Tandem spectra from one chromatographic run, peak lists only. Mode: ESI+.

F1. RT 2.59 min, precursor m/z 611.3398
peak_mz:
116.0447,120.0547,129.0774,187.0885,199.0899,227.0870,298.1292,355.0012,413.1968,414.1992
abundance:
0.243,0.133,0.135,0.394,0.281,0.896,1.000,0.274,0.632,0.195

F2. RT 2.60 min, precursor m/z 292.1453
peak_mz:
68.0174,86.0311,105.0098,112.0857,114.0289,127.0861,149.0042,154.1007,178.0341,182.1345
abundance:
0.115,0.087,0.149,0.168,1.000,0.155,0.298,0.082,0.193,0.225

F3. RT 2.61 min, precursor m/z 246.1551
peak_mz:
74.0292,86.0306,87.0341,88.0102,102.0276,104.0438,114.0292,132.0414,133.0439
abundance:
0.067,0.953,0.049,0.551,0.160,0.180,0.066,1.000,0.041

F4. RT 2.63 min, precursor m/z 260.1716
peak_mz:
84.9990,144.0786,201.0943,260.1712
abundance:
1.000,0.080,0.130,0.112

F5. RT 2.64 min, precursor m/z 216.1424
peak_mz:
74.0290,102.0277,120.0553,170.1338,203.0163
abundance:
0.426,1.000,0.047,0.118,0.053

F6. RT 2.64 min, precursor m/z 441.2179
peak_mz:
86.0671,164.0862,203.0165,212.1113,230.1228,244.0819,357.1729,358.1749,387.1835,405.1956
abundance:
0.217,0.625,0.178,0.335,1.000,0.187,0.946,0.235,0.179,0.282

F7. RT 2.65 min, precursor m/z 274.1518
peak_mz:
68.0173,84.0149,86.0674,96.0162,114.0289,115.0324,130.0251,142.0267,160.0390,216.1425
abundance:
0.106,0.281,0.048,0.109,1.000,0.053,0.056,0.345,0.323,0.045

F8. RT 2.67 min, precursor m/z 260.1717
peak_mz:
70.0327,84.0516,84.9987,86.0670,110.0448,120.0542,144.0788,203.0165,232.9974,260.1716
abundance:
0.145,0.249,1.000,0.146,0.124,0.181,0.123,0.182,0.140,0.121

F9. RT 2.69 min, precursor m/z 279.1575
peak_mz:
69.0385,84.0152,86.0671,103.0265,120.0554,121.0594,166.0652,172.0561,200.0526,203.0153
abundance:
0.048,0.075,0.585,0.082,1.000,0.078,0.132,0.048,0.053,0.094

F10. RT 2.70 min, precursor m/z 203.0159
peak_mz:
77.0080,86.0665,91.0256,105.0069,119.0238,133.0041,147.0212,165.0333,175.0193,203.0160
abundance:
0.032,0.018,0.064,0.061,0.140,0.091,0.187,0.015,0.082,1.000

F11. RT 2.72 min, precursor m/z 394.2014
peak_mz:
136.0382,262.1526,263.1556,394.2012
abundance:
0.188,1.000,0.164,0.044

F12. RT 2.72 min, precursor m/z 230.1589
peak_mz:
70.0336,86.0316,87.0149,98.0322,116.0448
abundance:
0.223,0.040,0.285,1.000,0.252

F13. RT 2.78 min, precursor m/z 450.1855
peak_mz:
99.0276,130.0257,145.0379,153.0438,177.0130,177.9976,181.0414,195.0247,199.0534,288.0536
abundance:
0.384,0.904,1.000,0.265,0.939,0.269,0.159,0.304,0.481,0.149

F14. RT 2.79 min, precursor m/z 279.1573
peak_mz:
86.0672,103.0270,120.0553,121.0583,127.0080,129.0779,166.0647
abundance:
0.610,0.089,1.000,0.065,0.057,0.042,0.110

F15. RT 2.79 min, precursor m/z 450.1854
peak_mz:
86.0669,99.0275,130.0255,145.0379,153.0436,177.0130,177.9975,195.0242,199.0533,288.0532
abundance:
0.139,0.487,1.000,0.911,0.278,0.889,0.253,0.250,0.477,0.152

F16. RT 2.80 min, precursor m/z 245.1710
peak_mz:
72.0503,86.0670,128.0454,146.0939,147.0217,173.0397,175.0187,203.0158,227.0187,229.0338
abundance:
0.113,0.298,0.086,0.104,0.184,0.088,0.273,1.000,0.184,0.729

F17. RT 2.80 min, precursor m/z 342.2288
peak_mz:
70.0335,86.0670,110.0447,132.0781,183.1295,185.1453,187.1245,199.1623,229.1386,281.1372
abundance:
0.336,1.000,0.088,0.089,0.606,0.160,0.103,0.193,0.456,0.109

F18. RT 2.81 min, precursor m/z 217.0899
peak_mz:
83.0194,99.0164,101.0323,111.0176,113.0335,127.0503,155.0482,156.0519,173.0607,217.0914
abundance:
0.441,0.094,0.193,0.679,0.200,0.161,1.000,0.064,0.428,0.077

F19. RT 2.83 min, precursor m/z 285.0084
peak_mz:
65.0062,92.0210,108.0177,109.0212,110.0335,129.9926,155.9894
abundance:
0.041,0.720,1.000,0.054,0.066,0.104,0.786

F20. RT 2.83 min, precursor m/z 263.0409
peak_mz:
147.0215,175.0190,189.0356,203.0162,204.0197,227.0178,236.1615,245.0295,246.0333
abundance:
0.090,0.145,0.059,0.880,0.082,0.140,0.091,1.000,0.103

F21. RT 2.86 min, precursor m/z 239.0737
peak_mz:
100.0488,103.0262,120.0552,121.0589,127.0870,221.1120
abundance:
0.040,0.167,1.000,0.127,0.048,0.116

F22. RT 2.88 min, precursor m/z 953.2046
peak_mz:
297.0278,298.0314,315.0393,316.0422,459.0880,477.0981
abundance:
1.000,0.159,0.312,0.055,0.101,0.051

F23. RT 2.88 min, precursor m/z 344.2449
peak_mz:
72.0495,86.0671,102.0274,170.0602,185.1452,188.0712,201.0681,213.1425,229.1392,231.1548
abundance:
0.261,1.000,0.182,0.159,0.763,0.120,0.101,0.121,0.110,0.164

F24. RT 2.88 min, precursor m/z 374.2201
peak_mz:
86.0663,120.0554,132.0409,132.0776,159.0637,185.0797,244.1406,267.0153,312.0745,339.0036
abundance:
0.421,0.238,0.172,0.133,0.116,0.117,1.000,0.210,0.161,0.446

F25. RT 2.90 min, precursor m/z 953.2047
peak_mz:
297.0276,298.0313,315.0390,316.0424,459.0877,477.0980
abundance:
1.000,0.168,0.300,0.056,0.098,0.058

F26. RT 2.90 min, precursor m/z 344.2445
peak_mz:
72.0495,86.0672,102.0273,132.0787,184.0769,185.1453,199.1622,202.0890,230.1587,231.1544
abundance:
0.212,1.000,0.111,0.112,0.114,0.519,0.160,0.125,0.086,0.096

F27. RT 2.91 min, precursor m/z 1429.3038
peak_mz:
297.0274,298.0302,315.0392,316.0428,459.0874,460.0912,477.0986,478.1024,479.1035
abundance:
0.519,0.082,0.878,0.142,0.206,0.052,1.000,0.227,0.045

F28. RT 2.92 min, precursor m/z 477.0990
peak_mz:
297.0275,298.0310,343.0655,371.0623,430.1360
abundance:
1.000,0.188,0.041,0.106,0.059

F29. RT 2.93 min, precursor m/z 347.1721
peak_mz:
72.0492,86.0670,124.0512,132.0766,142.0636,152.0484,170.0605,184.0765,188.0728,202.0897
abundance:
0.129,0.279,0.104,0.111,0.162,0.403,1.000,0.107,0.813,0.117

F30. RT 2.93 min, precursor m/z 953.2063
peak_mz:
297.0278,298.0314,301.0587,315.0393,316.0434,459.0881,477.0994
abundance:
1.000,0.159,0.118,0.294,0.045,0.092,0.051

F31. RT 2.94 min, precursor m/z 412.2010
peak_mz:
86.0671,146.0040,157.1116,159.0627,160.0665,164.0127,170.0603,182.0256,200.0193,238.0924
abundance:
0.167,0.094,0.083,1.000,0.083,0.105,0.115,0.224,0.093,0.100

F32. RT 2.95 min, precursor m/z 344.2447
peak_mz:
72.0494,86.0670,87.0704,132.0782,170.0602,185.1456,186.1492,188.0729,213.1426,231.1545
abundance:
0.320,1.000,0.050,0.072,0.089,0.880,0.076,0.058,0.072,0.131

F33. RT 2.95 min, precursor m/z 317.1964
peak_mz:
90.0262,98.0686,130.0410,132.0567,144.0577,158.0961,159.0701,159.0987,170.0394
abundance:
0.057,0.177,0.043,0.090,0.062,1.000,0.180,0.056,0.046

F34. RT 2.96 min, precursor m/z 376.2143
peak_mz:
86.0676,120.0555,183.1296,230.1226,244.1414,263.1256,267.0153,268.0190,339.0039,340.0074
abundance:
0.059,0.123,0.047,0.070,0.138,0.116,0.386,0.063,1.000,0.159

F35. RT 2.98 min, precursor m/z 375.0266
peak_mz:
84.0515,86.0670,98.0687,160.0389,198.1674,259.1156,267.0160,268.0191,339.0041,340.0073
abundance:
0.075,0.110,0.067,0.102,0.081,0.049,0.392,0.064,1.000,0.184

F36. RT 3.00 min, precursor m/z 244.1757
peak_mz:
72.0491,82.0351,84.0512,85.0546,102.0639,130.0620,159.0627
abundance:
0.061,0.047,1.000,0.050,0.549,0.363,0.046

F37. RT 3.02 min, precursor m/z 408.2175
peak_mz:
109.0746,120.0554,141.1042,142.1078,244.1412,276.1692,277.1723,408.2174
abundance:
0.097,0.040,1.000,0.109,0.072,0.955,0.175,0.111

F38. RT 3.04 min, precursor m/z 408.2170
peak_mz:
109.0750,120.0556,136.0512,141.1045,142.1072,200.1093,244.1401,276.1686,277.1724,408.2194
abundance:
0.119,0.168,0.095,1.000,0.117,0.118,0.091,0.918,0.162,0.127

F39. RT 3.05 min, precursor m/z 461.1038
peak_mz:
70.0339,86.0672,120.0549,185.0813,186.0918,201.1050,236.1349,301.0602,311.0450,312.0482
abundance:
0.076,0.144,0.146,0.079,0.072,0.110,0.109,0.112,1.000,0.157

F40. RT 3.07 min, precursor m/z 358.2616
peak_mz:
86.0671,127.0081,186.0862,199.1624,297.0275,325.0244,326.0277,343.0353
abundance:
0.389,0.071,0.061,0.217,0.128,1.000,0.114,0.109

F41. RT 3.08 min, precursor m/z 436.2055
peak_mz:
115.9907,130.0255,143.0660,143.9885,159.0627,161.0781,162.0007,187.0961,272.1184,290.1298
abundance:
0.247,0.530,0.274,0.246,0.336,0.453,1.000,0.272,0.359,0.264

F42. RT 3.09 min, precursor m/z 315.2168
peak_mz:
72.0494,84.0510,102.0275,172.0768,185.0801,198.1668,199.1705,201.1055,297.0281,300.1857
abundance:
0.385,0.680,0.122,0.069,0.055,1.000,0.091,0.245,0.121,0.198

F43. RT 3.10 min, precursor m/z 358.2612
peak_mz:
86.0668,127.0079,140.0472,253.1227,267.0157,312.1991,323.0081,324.0115,325.0239,341.0198
abundance:
0.164,0.732,0.135,0.360,0.118,0.129,1.000,0.150,0.287,0.145

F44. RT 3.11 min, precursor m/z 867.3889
peak_mz:
159.0625,179.0288,202.1082,287.1304,288.1300,305.1418,306.1451,359.1555,434.1902,435.1933
abundance:
0.197,0.244,0.163,0.589,0.099,0.490,0.078,0.250,1.000,0.234

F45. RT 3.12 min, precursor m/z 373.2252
peak_mz:
86.0671,98.0685,128.0460,140.0469,156.1167,174.1290,185.0363,203.0482,212.1837,214.1265
abundance:
0.410,0.400,0.456,0.216,0.567,0.541,0.191,0.316,0.496,1.000

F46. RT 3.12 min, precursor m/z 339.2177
peak_mz:
84.0512,100.0487,128.0462,182.0249,185.0802,196.1514,225.1071,323.0091,337.1979,339.2176
abundance:
0.063,0.090,1.000,0.087,0.106,0.578,0.493,0.064,0.064,0.073

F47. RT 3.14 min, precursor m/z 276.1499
peak_mz:
88.0102,116.0279,120.0564,127.0070,133.0082,162.0370,182.1336,186.0847,230.1021,259.0466
abundance:
1.000,0.054,0.180,0.232,0.094,0.174,0.053,0.048,0.054,0.053

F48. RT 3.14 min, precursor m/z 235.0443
peak_mz:
105.0424,133.0405,146.0142,155.0479,161.0381,202.0079,217.0330,218.0354
abundance:
0.048,0.086,0.046,0.041,0.085,0.221,1.000,0.103

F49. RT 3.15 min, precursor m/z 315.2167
peak_mz:
86.0671,98.0684,99.0274,99.0717,145.0377,201.1064,212.1835,295.0120,297.0273,300.1833
abundance:
0.705,0.636,0.280,0.072,1.000,0.203,0.624,0.156,0.129,0.080

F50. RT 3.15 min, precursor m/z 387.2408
peak_mz:
86.0671,98.0684,114.0291,142.0270,160.0393,171.0553,199.0529,212.1835,217.0656,273.1308
abundance:
0.612,0.714,0.172,0.159,0.563,0.217,0.594,1.000,0.499,0.326

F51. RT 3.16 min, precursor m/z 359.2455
peak_mz:
86.0671,98.0687,132.0414,171.0560,184.0776,189.0679,202.0895,212.1838,245.1355,325.0245
abundance:
0.786,0.822,0.192,0.267,0.281,0.210,0.337,1.000,0.201,0.322

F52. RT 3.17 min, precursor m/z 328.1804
peak_mz:
168.0610,212.0901,213.0939,238.1428,266.1413,267.0154,284.1518,285.1553,295.0123,328.1806
abundance:
0.085,0.118,0.022,0.023,0.078,0.020,0.198,0.037,0.121,1.000

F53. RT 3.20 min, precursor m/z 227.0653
peak_mz:
140.0261,167.0397,168.0427,185.0517
abundance:
0.162,1.000,0.087,0.515

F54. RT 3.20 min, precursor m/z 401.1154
peak_mz:
186.0929,196.9823,211.9936,213.9917,269.1186,283.0720,299.1315,308.0682,325.0967,358.2070
abundance:
0.292,0.372,1.000,0.341,0.290,0.694,0.522,0.875,0.540,0.361

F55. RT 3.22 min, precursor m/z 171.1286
peak_mz:
72.0128,83.0553,89.0412,171.1281
abundance:
1.000,0.210,0.169,0.191

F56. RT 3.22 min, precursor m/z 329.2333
peak_mz:
86.0670,98.0684,99.0721,102.0273,113.0447,159.0549,212.1839,213.1870,215.1219,311.0442
abundance:
0.921,1.000,0.065,0.052,0.112,0.248,0.977,0.103,0.286,0.152

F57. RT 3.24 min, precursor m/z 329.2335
peak_mz:
86.0672,98.0686,113.0449,159.0553,186.0936,212.1836,227.0545,283.0478,311.0444,312.0478
abundance:
0.150,0.172,0.108,0.159,0.198,0.178,0.180,0.078,1.000,0.147

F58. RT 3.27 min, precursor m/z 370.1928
peak_mz:
87.0149,168.0590,266.1409,284.1523,285.1556,311.0437,325.0623,352.2397,353.0559,370.1932
abundance:
0.051,0.054,0.146,0.750,0.142,0.076,0.068,0.057,0.087,1.000

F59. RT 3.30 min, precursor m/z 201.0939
peak_mz:
67.0219,71.0175,81.0402,91.0256,93.0411,95.0212,95.0576,109.0749,119.0601,137.0719
abundance:
0.193,0.064,0.074,0.358,0.355,0.070,1.000,0.231,0.153,0.173

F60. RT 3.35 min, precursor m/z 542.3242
peak_mz:
127.0078,145.0205,185.0792,186.0858,421.2465,437.2425,496.3178,498.3329,499.3360,500.3336
abundance:
0.305,0.083,0.634,0.224,0.120,0.136,0.086,1.000,0.346,0.089

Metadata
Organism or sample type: Cortinarius croceus
Acquired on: impact HD
Sample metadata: setting: wild collected, mushroom festival, rural; material: mushroom fruiting body tissue; extract: methanol
Study: Mount Pisgah Mushrooms 2019 Samples
